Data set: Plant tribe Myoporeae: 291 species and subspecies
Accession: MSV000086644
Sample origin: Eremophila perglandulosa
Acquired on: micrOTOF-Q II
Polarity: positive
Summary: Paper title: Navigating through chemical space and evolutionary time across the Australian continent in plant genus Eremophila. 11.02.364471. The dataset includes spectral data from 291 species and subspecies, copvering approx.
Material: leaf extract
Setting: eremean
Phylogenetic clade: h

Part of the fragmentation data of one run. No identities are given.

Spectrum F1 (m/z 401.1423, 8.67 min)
137.060	100
138.064	14
143.046	7
144.060	4
151.038	9
181.084	18
195.061	19
196.102	3
209.079	4
219.094	5
249.130	4
261.172	3
285.175	3
371.141	12

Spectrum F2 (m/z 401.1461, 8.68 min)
137.061	100
138.062	13
143.052	7
151.039	10
175.074	6
181.087	34
195.068	6
196.070	5
203.068	8
205.084	4
249.103	6
278.186	5
371.146	9
372.156	6

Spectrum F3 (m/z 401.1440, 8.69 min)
137.060	100
138.062	12
143.052	14
151.039	12
179.057	5
181.089	34
182.082	7
195.062	16
203.070	5
210.108	5
217.049	5
235.088	5
323.127	5
371.156	17

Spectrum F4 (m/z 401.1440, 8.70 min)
137.059	100
138.063	12
143.050	21
151.040	22
175.071	7
181.085	64
195.067	15
195.125	6
203.068	22
219.098	6
308.099	6
321.202	6
329.207	8
371.144	11

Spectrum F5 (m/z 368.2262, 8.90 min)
121.065	11
137.096	13
147.079	13
149.095	16
191.143	18
239.142	22
255.168	16
257.150	10
269.188	14
287.199	25
297.184	100
298.187	23
315.192	76
316.198	22

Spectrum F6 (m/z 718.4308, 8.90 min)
99.044	2
297.184	1
315.191	10
316.207	3
333.204	40
334.207	8
351.217	100
351.345	2
352.223	20
353.215	3
368.243	36
369.245	6
370.250	1
572.963	1

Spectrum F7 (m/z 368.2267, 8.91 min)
137.097	21
149.095	17
151.111	15
191.143	18
201.129	13
255.172	21
257.150	28
269.189	27
279.176	21
287.200	40
297.184	99
298.185	29
315.195	100
316.202	35

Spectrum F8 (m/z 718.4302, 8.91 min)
135.073	1
297.191	2
315.196	16
316.204	2
333.208	42
334.204	10
334.278	2
335.221	1
351.215	100
352.216	20
353.222	2
368.240	34
369.244	8
370.271	2

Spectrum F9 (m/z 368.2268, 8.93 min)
95.082	13
137.096	18
149.093	18
191.141	17
239.136	17
255.174	17
257.159	15
269.187	19
279.171	15
287.199	28
297.185	100
298.184	20
315.192	88
316.199	16

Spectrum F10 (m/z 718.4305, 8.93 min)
279.245	1
297.183	1
315.193	17
316.194	5
316.259	1
333.205	42
334.208	8
351.216	100
351.362	1
351.421	1
352.220	26
353.215	5
368.241	34
369.246	7

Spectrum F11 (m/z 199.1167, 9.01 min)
67.053	22
77.040	17
79.054	81
81.069	100
83.049	67
91.052	20
93.072	48
95.086	10
97.064	24
107.049	14
107.087	37
125.058	36
135.115	29
153.125	13

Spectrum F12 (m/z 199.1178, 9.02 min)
67.053	12
77.039	16
79.054	100
81.070	87
83.048	92
91.053	14
93.070	49
95.083	42
97.064	49
107.048	14
107.086	45
121.113	14
125.059	32
135.115	38

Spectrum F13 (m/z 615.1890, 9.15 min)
149.099	5
271.132	5
287.054	100
288.055	18
288.109	12
289.061	7
329.193	5
597.188	7
598.163	5

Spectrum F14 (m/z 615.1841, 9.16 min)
52.936	4
121.100	4
122.119	4
125.055	4
149.094	15
177.065	3
184.093	4
287.053	100
288.047	14
435.141	6
597.198	11

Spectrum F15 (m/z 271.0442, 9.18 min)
81.070	43
99.005	27
133.091	21
137.132	100
147.121	27
153.015	46
252.185	23

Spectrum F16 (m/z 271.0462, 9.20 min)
119.045	29
121.027	31
131.087	34
145.028	28
153.019	100
159.111	28
199.064	28
199.111	34
200.887	29
227.105	28

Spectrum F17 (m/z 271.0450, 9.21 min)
81.070	39
109.101	29
112.954	40
117.104	33
133.146	40
135.105	37
137.139	37
153.024	100
163.084	33
165.126	35
167.085	30
201.165	58
229.057	40
235.874	30

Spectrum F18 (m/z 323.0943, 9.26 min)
81.082	5
97.069	4
106.065	4
107.084	4
111.040	5
122.063	5
145.027	19
147.078	4
163.040	7
175.073	4
177.053	100
178.058	17
201.122	4
286.218	5

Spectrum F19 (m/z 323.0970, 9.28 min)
95.088	3
111.042	4
117.032	5
117.077	3
121.108	3
132.107	3
145.028	24
163.040	3
163.151	3
171.109	3
177.054	100
178.054	11
179.052	3
289.172	4

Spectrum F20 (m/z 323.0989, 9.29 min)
83.045	3
109.061	4
117.032	4
139.109	4
145.028	21
150.051	3
163.037	6
177.054	100
177.137	4
178.053	19
203.154	3
241.155	3
277.220	4

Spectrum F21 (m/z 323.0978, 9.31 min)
107.081	4
117.040	4
121.100	4
129.049	4
137.058	6
145.026	24
146.032	8
163.040	12
177.055	100
178.058	13
179.103	4
187.099	4
198.107	4

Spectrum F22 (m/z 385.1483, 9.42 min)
143.065	5
151.072	100
152.083	8
163.120	7
165.054	17
165.106	5
173.124	8
189.087	6
302.187	6
305.168	5
317.213	7
324.180	7
331.193	7
355.148	14

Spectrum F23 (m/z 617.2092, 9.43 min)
81.075	7
169.123	10
287.054	100
288.053	22
331.172	5
491.979	6
617.218	7

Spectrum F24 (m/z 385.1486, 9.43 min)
151.075	100
152.078	10
153.086	3
165.053	18
167.111	2
186.028	2
189.087	10
189.154	3
190.094	2
217.085	3
219.099	3
259.209	3
299.208	3
355.155	6

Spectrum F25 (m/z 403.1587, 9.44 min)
137.056	9
151.074	42
161.101	11
165.056	100
172.086	12
189.092	13
203.101	21
205.086	14
217.085	21
235.091	9
247.100	8
314.108	12
324.143	13
356.183	8

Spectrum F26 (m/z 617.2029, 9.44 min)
123.110	3
169.126	11
287.056	100
288.058	16
313.162	4
331.176	3

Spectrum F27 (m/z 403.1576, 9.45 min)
81.032	7
136.050	5
151.074	36
165.054	100
166.055	10
167.064	9
172.085	7
189.092	10
203.106	17
205.089	12
217.080	18
247.101	7
324.138	6
355.146	7

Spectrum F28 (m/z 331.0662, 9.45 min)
68.996	20
111.065	20
116.017	19
133.097	18
137.103	17
145.073	19
169.145	26
217.128	23
242.049	16
270.050	54
273.032	15
315.051	100
316.064	67

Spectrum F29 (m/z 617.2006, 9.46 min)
123.116	5
151.102	3
169.116	13
287.054	100
288.057	21
289.046	3

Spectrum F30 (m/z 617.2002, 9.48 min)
81.071	4
160.105	5
167.148	5
169.123	18
287.057	100
288.054	27
315.169	6
470.296	5

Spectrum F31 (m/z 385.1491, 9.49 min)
99.042	1
151.075	100
152.080	12
153.086	2
165.053	16
166.057	2
189.091	6
190.089	1
217.086	5
218.096	2
219.102	3
267.221	2
285.187	2
355.150	9

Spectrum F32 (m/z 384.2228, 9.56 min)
151.074	100
152.075	12
165.054	16
179.071	17
179.137	4
189.097	8
191.144	4
217.080	5
219.114	5
285.181	9
303.195	4
313.169	5
331.190	10
355.151	12

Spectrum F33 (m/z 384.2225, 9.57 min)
151.075	100
152.074	6
165.056	21
179.070	31
189.093	13
191.166	5
217.091	10
267.176	6
285.187	16
287.201	5
313.178	10
331.208	14
332.196	5
355.154	9

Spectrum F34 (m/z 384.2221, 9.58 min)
151.074	100
152.076	10
165.054	12
179.070	73
180.071	11
189.088	16
191.143	7
267.172	9
285.187	16
286.193	7
313.178	19
331.194	17
332.196	6
355.158	6

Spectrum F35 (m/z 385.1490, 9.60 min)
151.076	93
152.077	12
165.055	18
177.088	7
179.069	100
180.074	12
189.089	11
191.138	9
217.092	11
267.172	7
285.187	17
313.176	13
331.193	23
339.154	11

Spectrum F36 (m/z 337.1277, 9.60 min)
83.045	5
119.077	6
149.092	6
151.090	9
188.153	6
201.094	5
261.089	7
262.095	9
275.109	11
290.084	14
291.097	10
305.116	100
306.121	36
307.116	8

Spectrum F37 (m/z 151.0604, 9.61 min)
77.037	19
78.048	12
79.056	23
80.060	9
89.040	8
90.047	11
91.053	15
105.036	21
106.040	16
107.048	100
108.055	15
135.043	14
136.057	3

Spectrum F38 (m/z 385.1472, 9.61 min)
151.075	85
152.077	8
165.054	21
179.070	100
180.074	12
189.092	7
191.143	5
217.086	7
285.188	17
313.177	8
331.185	11
339.170	5
349.150	9
367.154	7

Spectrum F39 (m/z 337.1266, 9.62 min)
97.071	5
145.099	5
151.075	10
261.093	12
275.108	13
276.110	5
289.087	11
290.105	7
291.099	7
292.104	7
305.117	100
305.268	5
306.122	50
307.119	13

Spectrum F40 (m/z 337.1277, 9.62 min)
147.116	4
200.150	4
220.997	4
245.183	4
261.098	8
262.098	8
275.107	10
276.105	5
290.103	11
291.102	13
305.117	100
306.121	33
321.189	4
324.127	4

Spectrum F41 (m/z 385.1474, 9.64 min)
151.076	68
152.078	5
165.056	12
179.069	100
180.073	7
189.093	6
191.072	7
217.085	8
267.164	4
308.146	4
331.189	5
339.158	7
349.144	7
367.154	5

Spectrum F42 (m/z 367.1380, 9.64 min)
131.089	3
151.072	4
179.073	3
189.090	5
275.106	3
284.103	3
291.115	4
299.122	4
305.117	100
306.120	40
307.124	5
315.192	3
322.121	3
337.141	11

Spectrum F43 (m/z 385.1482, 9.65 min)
151.074	74
152.080	6
165.055	13
177.087	4
179.070	100
180.074	9
189.089	9
191.070	4
217.083	7
285.187	6
313.174	3
339.161	9
349.142	6
367.151	4

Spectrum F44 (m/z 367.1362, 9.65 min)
151.074	3
189.095	6
229.095	3
275.105	6
284.103	8
291.102	4
297.181	7
299.129	6
305.116	100
306.121	38
307.127	5
321.112	3
322.115	4
337.147	11

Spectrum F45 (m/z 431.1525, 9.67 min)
137.063	4
151.072	6
165.054	100
166.059	10
181.100	2
189.090	20
195.065	4
217.094	4
219.098	3
354.151	2
385.160	4

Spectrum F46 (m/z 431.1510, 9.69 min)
97.026	3
151.076	7
165.055	100
166.064	7
181.087	11
182.096	4
189.091	20
190.098	4
217.096	5
247.088	3
385.153	7

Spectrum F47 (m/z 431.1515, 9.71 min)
151.043	4
151.068	4
165.053	100
166.054	18
174.129	3
181.080	6
189.089	27
190.092	5
195.065	4
205.082	7
217.085	9

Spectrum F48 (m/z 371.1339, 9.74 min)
158.071	13
159.040	4
161.072	6
174.066	36
189.092	100
190.096	21
202.081	5
204.129	6
215.067	31
216.068	5
233.080	18
234.088	5
284.113	4
353.163	5

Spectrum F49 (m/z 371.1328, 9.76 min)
158.074	11
159.042	3
174.068	36
175.069	6
189.091	100
190.094	17
201.051	3
215.070	30
216.073	6
233.080	29
234.087	4
299.127	4
325.142	4
353.136	6

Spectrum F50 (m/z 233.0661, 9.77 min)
115.054	11
129.070	21
131.048	13
144.052	16
145.065	12
158.073	63
159.043	61
174.066	100
175.074	20
188.078	18
189.094	16
202.062	20
203.036	15
215.071	23

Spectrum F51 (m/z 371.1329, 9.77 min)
158.072	8
159.043	3
174.067	46
175.073	6
189.091	100
190.093	12
201.061	2
215.070	24
216.073	4
233.081	27
234.084	6
299.127	3
325.148	2
353.136	7

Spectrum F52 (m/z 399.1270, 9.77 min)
139.076	22
151.077	37
165.053	39
175.075	33
177.089	33
189.089	38
205.087	27
217.091	18
305.117	30
306.123	33
322.119	24
325.142	100
349.111	31
350.113	22

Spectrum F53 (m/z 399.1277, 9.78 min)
139.074	29
151.075	69
165.054	65
167.072	27
175.076	27
177.090	66
189.091	45
205.084	51
217.083	28
305.115	40
306.127	28
325.141	100
326.144	27
349.104	51

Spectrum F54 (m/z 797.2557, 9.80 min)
151.075	20
167.071	43
168.074	6
215.071	9
233.081	31
234.085	6
261.075	15
337.143	20
349.106	7
369.133	5
381.133	100
382.137	24
399.145	21
400.150	6

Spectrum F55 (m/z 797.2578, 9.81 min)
151.075	20
167.071	36
215.071	10
217.087	6
233.081	32
234.083	6
261.077	14
337.141	18
349.105	7
351.117	6
381.131	100
382.135	24
399.146	25
400.150	6

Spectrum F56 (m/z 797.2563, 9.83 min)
151.074	17
167.069	40
215.071	9
233.079	32
234.082	4
261.077	12
305.113	5
337.142	19
349.111	5
351.125	4
381.132	100
382.136	23
399.142	23
400.145	6

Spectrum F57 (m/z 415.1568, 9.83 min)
139.072	7
151.074	34
165.054	82
166.059	7
167.070	16
181.084	100
182.090	12
189.090	39
195.072	6
217.085	34
219.107	5
231.058	8
324.134	18
385.158	13

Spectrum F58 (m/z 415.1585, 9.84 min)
139.075	13
151.075	38
165.055	99
167.071	16
181.086	100
182.092	14
186.064	9
189.090	47
209.080	18
210.078	9
217.086	37
324.136	17
355.156	10
385.168	13

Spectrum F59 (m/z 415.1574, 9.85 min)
151.075	50
165.053	94
166.057	9
181.086	100
182.089	19
189.092	40
195.063	8
205.083	9
209.080	46
217.087	36
219.104	11
324.136	22
355.153	8
385.168	12

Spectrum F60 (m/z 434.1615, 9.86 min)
139.072	9
151.075	11
165.054	42
167.067	8
174.065	31
181.084	19
189.091	100
190.092	17
205.082	15
215.073	22
233.081	92
234.084	14
234.123	9
353.136	13

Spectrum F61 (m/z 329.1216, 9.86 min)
191.161	5
255.097	14
259.104	5
271.103	15
283.093	35
284.091	8
298.121	100
299.091	29
299.125	33
314.111	22

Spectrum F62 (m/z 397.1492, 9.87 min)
151.076	59
165.054	46
177.090	29
189.091	41
205.084	35
219.102	72
298.120	63
305.116	36
314.109	51
325.142	64
329.142	65
335.128	100
336.136	98
349.104	33

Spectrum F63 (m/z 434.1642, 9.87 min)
139.077	22
151.080	18
165.056	38
167.071	17
174.067	30
181.086	13
189.091	100
190.093	21
205.085	15
215.072	32
217.096	12
233.081	89
234.080	13
353.135	15

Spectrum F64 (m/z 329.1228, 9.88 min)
83.048	7
113.022	3
213.091	4
255.101	10
255.199	4
256.103	4
268.126	3
271.097	4
283.096	34
284.120	6
298.121	100
299.101	24
300.091	7
314.116	20

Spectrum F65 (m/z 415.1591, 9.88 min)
151.075	35
165.055	11
179.068	8
181.085	41
189.091	11
191.072	9
195.065	11
209.081	100
210.084	10
217.084	14
229.085	7
338.148	7
369.166	13
397.165	13

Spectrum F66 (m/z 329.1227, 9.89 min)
183.109	2
241.133	2
253.092	2
255.100	10
256.108	3
268.112	2
271.091	3
283.097	31
284.098	8
298.120	100
299.098	26
300.114	4
314.119	12
315.112	3

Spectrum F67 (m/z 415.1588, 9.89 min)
151.075	41
165.056	8
179.070	10
181.085	27
189.090	8
191.072	5
195.063	11
209.081	100
210.085	9
217.087	7
338.153	8
369.168	10
379.153	6
397.170	9

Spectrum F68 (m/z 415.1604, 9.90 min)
151.075	36
165.054	8
179.068	11
181.086	30
189.091	9
191.073	11
195.066	8
209.081	100
210.085	12
338.154	7
366.147	6
369.172	10
379.154	7
397.163	9

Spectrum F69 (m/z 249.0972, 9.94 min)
81.033	100
82.037	5
91.053	5
106.035	3
119.060	3
124.063	3
138.067	6
148.053	16
151.068	4
181.087	64
182.091	10
188.083	5
200.049	4
218.092	3

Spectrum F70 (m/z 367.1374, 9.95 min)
289.220	8
291.101	10
292.101	7
305.119	23
319.096	7
320.106	8
321.116	23
331.183	8
335.128	100
336.134	62
337.146	12
338.119	9
352.126	25
353.124	6

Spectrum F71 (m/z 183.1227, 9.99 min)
67.055	15
69.070	17
81.069	100
82.072	8
90.061	7
93.068	6
95.085	77
105.070	13
137.067	7
137.130	11
142.095	5

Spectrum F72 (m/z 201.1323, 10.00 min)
67.054	14
69.070	17
79.054	11
81.070	100
82.073	6
95.084	81
96.090	5
99.080	4
105.069	15
107.084	10
109.099	9
133.099	6
137.134	30
147.115	8

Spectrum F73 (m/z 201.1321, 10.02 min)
67.053	17
69.069	17
79.054	13
81.070	100
85.064	6
95.084	70
99.080	10
105.067	10
107.084	8
109.099	10
133.104	6
137.132	25
147.111	6
157.063	7

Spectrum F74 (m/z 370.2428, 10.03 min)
115.075	52
131.085	23
151.072	29
175.148	34
189.090	39
193.157	100
194.160	20
219.140	37
281.191	26
284.103	28
299.201	36
317.211	85
318.215	23
335.217	47

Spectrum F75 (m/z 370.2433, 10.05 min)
115.074	41
131.087	20
149.095	20
151.072	21
175.149	20
189.087	33
191.141	27
193.159	80
219.139	36
220.137	20
281.185	31
299.203	31
317.210	100
335.221	49

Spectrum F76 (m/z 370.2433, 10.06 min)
115.077	22
131.087	23
169.122	23
175.146	26
189.091	27
191.146	29
193.160	64
219.137	39
281.189	32
284.104	24
299.196	39
317.209	100
318.216	29
335.221	46

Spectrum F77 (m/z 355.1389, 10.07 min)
115.074	18
137.058	100
151.078	25
193.157	13
201.092	32
254.089	28
269.083	32
270.089	16
274.097	13
284.110	32
285.109	30
293.113	14
305.119	19
306.124	42

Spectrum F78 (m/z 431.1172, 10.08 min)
151.076	15
165.055	100
166.057	10
181.089	9
189.091	7
195.062	19
195.090	13
203.073	9
217.085	16
219.096	7
231.062	7
245.076	7
247.093	9
385.168	7

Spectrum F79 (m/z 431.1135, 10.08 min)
151.074	38
165.056	100
166.058	19
181.087	17
189.098	11
195.066	32
203.070	10
217.096	9
231.067	14
341.131	9
351.114	8
367.117	15
369.127	14
413.183	8

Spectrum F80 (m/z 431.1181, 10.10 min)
151.076	14
165.054	100
166.060	14
175.077	6
181.083	9
189.095	8
195.065	24
203.107	7
217.084	11
231.064	9
325.138	6
367.115	10
369.134	9
385.171	8

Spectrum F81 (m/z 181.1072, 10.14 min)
69.000	6
69.067	6
77.048	6
79.053	7
81.072	5
91.052	9
93.069	26
105.069	8
107.086	11
119.102	9
121.095	7
125.059	100
125.101	8
135.117	10

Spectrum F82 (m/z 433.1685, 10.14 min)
151.072	37
165.056	49
166.061	19
169.084	10
181.085	52
195.065	100
196.068	20
203.104	16
218.083	19
235.094	10
247.095	37
366.141	18
385.167	13
415.166	15

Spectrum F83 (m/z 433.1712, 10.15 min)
151.075	40
165.053	34
166.056	14
181.084	28
189.088	17
195.064	100
196.068	16
203.101	13
217.085	25
219.098	14
233.086	15
247.093	35
354.142	10
415.178	13

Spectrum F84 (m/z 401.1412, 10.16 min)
154.058	18
165.049	8
169.086	21
174.069	54
189.091	100
190.095	11
195.059	9
204.077	16
215.069	31
216.072	12
219.103	9
233.079	35
329.130	14
383.147	22

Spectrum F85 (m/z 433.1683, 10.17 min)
151.075	16
165.054	16
166.060	8
167.065	11
181.089	32
189.091	9
195.066	100
196.072	19
203.108	16
205.083	15
217.085	14
219.104	19
233.077	24
247.098	20

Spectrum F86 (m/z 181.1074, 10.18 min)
69.072	14
77.040	16
79.054	37
81.069	23
91.055	36
93.069	58
95.085	23
105.071	29
107.085	88
119.087	14
121.099	42
125.060	100
135.116	49
145.100	17

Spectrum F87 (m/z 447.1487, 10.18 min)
165.055	57
181.086	58
195.067	21
205.087	22
209.078	19
217.086	18
219.096	18
220.073	16
232.067	18
247.094	43
279.084	18
354.141	100
355.146	26
385.163	38

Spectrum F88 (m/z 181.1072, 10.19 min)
77.037	28
79.053	36
81.070	24
91.056	37
93.069	84
95.083	33
105.069	36
107.084	100
119.084	22
121.102	50
125.060	57
135.117	73
145.101	27
163.112	46

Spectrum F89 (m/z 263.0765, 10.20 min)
145.064	25
159.045	10
161.060	13
173.065	22
174.067	12
188.081	97
189.055	100
203.072	12
204.078	97
217.054	25
232.073	85
233.067	21
245.079	12
248.067	17

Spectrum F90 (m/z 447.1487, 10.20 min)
165.054	55
167.070	18
181.086	100
182.090	17
189.091	25
195.064	36
205.086	39
209.083	33
219.100	20
247.097	33
249.072	17
354.148	83
355.148	20
385.160	35

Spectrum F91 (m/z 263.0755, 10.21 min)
145.066	24
159.080	15
173.059	29
174.066	14
188.084	91
189.055	100
190.060	15
203.070	16
204.076	84
205.083	12
217.051	22
232.072	83
233.043	19
245.081	14
